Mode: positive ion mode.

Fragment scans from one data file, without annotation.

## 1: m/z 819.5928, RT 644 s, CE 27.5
**tall** 184.0732
**medium** 86.0963
**short** 124.9997; 185.0769

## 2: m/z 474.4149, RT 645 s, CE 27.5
**tall** 257.2110
**medium** 439.3774

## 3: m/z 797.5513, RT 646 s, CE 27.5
**tall** 184.0731
**medium** 86.0963
**short** 60.0809; 69.0551; 124.9995; 185.0766; 339.2891

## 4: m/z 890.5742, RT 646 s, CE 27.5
**tall** 313.2733; 599.5007
**medium** 81.0698; 91.0541; 95.0853; 184.0735

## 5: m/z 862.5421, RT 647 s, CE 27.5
**tall** 67.0543; 81.0698; 95.0853; 184.0731; 314.2761

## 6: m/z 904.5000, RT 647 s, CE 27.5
**tall** 286.9893

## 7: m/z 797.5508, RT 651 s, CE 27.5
**tall** 184.0732
**medium** 86.0963
**short** 60.0809; 69.0549; 124.9996; 185.0766

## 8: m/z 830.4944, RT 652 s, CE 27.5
**tall** 184.0732; 207.9976
**medium** 98.3451; 120.9663

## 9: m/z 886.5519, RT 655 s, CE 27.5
**tall** 67.0543; 81.0697; 91.0541; 95.0854; 184.0732; 339.2898; 340.2921; 626.5188

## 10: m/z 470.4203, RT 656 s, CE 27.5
**tall** 470.4222
**medium** 58.0653

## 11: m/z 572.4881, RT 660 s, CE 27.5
**tall** 74.0963
**medium** 98.3433

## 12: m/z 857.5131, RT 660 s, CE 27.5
**tall** 184.0734; 283.0184
**medium** 69.0079

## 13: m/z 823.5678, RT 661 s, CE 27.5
**tall** 184.0732
**medium** 86.0963; 185.0767; 339.2884
**short** 60.0809; 67.0543; 81.0698; 95.0854; 124.9997; 387.2883

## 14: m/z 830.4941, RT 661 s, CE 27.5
**tall** 120.9660; 184.0732; 207.9977
**medium** 98.3454

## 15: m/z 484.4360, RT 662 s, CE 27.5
**tall** 85.0282; 133.1007; 484.4350

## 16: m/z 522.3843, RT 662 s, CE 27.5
**tall** 69.0447; 522.3849
**medium** 57.0701

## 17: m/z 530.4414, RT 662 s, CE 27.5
**tall** 98.3451; 101.0594

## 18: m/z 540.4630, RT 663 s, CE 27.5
**tall** 133.0857

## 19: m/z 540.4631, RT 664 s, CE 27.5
**tall** 89.0596

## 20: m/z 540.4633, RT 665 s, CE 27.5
**tall** 113.0594

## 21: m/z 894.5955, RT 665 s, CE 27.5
**tall** 98.3443

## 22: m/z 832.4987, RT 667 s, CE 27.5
**tall** 98.3447; 120.9657; 184.0731; 207.9971

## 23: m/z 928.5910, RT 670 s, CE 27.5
**tall** 98.3419; 651.5308

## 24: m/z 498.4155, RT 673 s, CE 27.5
**tall** 498.4116

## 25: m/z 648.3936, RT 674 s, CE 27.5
**tall** 184.0732
**medium** 86.0963; 229.1423

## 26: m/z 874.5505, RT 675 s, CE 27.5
**tall** 184.0732; 327.2889; 328.2926
**medium** 81.0698; 95.0853

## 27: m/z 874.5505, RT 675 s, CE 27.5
**tall** 79.0541; 81.0698; 95.0855; 105.0698; 184.0732; 327.2886; 328.2926; 614.5178

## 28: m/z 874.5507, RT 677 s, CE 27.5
**tall** 67.0542; 81.0697; 91.0540; 95.0854; 184.0729; 327.2892; 328.2912; 614.5229

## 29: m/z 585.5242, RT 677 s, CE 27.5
**tall** 57.0337; 57.0701; 71.0855; 85.1011

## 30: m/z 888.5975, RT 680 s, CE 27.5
**tall** 69.3461

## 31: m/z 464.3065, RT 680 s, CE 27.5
**tall** 74.0963; 264.2682; 464.3057

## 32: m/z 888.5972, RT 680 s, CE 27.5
**tall** 98.3453

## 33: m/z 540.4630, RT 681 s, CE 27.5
**tall** 89.0594; 98.3440; 133.0859

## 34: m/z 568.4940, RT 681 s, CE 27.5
**tall** 60.0809; 184.0736

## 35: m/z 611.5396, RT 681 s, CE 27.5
**tall** 55.0545; 57.0701; 69.0699; 71.0855; 81.0698; 83.0854; 97.1011; 184.0730
**medium** 67.0542; 85.1011; 95.0854; 111.1167

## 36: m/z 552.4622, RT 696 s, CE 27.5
**tall** 184.0732
**medium** 86.0963
**short** 60.0809; 81.0699; 124.9996

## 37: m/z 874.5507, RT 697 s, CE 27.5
**tall** 98.3463; 184.0730; 327.2888; 328.2928

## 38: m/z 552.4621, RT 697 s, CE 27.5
**tall** 184.0732
**medium** 86.0963
**short** 60.0809; 124.9997; 185.0768

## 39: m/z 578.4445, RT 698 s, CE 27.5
**tall** 69.0447; 168.0657; 184.0730

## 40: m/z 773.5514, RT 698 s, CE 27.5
**tall** 184.0731
**medium** 86.0963; 185.0767
**short** 60.0809; 87.0996; 124.9997

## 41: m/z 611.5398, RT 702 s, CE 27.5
**tall** 55.0544; 57.0701; 69.0699; 71.0856; 81.0697; 83.0854; 95.0852; 97.1010; 184.0725; 356.0699
**medium** 91.0571; 355.0689

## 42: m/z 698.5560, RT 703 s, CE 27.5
**tall** 184.0732; 262.2526
**medium** 86.0963
**short** 124.9997; 250.2524; 263.2563; 280.2636; 439.3421; 518.4910

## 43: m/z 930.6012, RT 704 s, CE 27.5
**tall** 98.3465; 653.5488

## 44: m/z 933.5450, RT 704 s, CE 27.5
**tall** 283.0184

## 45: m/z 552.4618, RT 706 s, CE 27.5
**tall** 184.0732
**medium** 86.0963
**short** 60.0810; 124.9996; 185.0768

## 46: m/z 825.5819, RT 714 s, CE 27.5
**tall** 184.0732
**medium** 86.0963
**short** 60.0810; 124.9997; 185.0766

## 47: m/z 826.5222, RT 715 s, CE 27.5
**tall** 184.0732
**medium** 86.0963
**short** 60.0809; 124.9997; 146.9815; 185.0768

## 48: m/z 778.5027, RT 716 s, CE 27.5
**tall** 184.0732
**medium** 86.0963
**short** 60.0809; 124.9997

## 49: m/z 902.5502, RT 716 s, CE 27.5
**tall** 184.0732
**medium** 86.0963

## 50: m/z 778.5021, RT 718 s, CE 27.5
**tall** 184.0731
**medium** 86.0962
**short** 60.0809; 124.9996; 185.0763

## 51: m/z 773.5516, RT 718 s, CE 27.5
**tall** 184.0732
**medium** 86.0963; 185.0767
**short** 60.0810; 124.9997
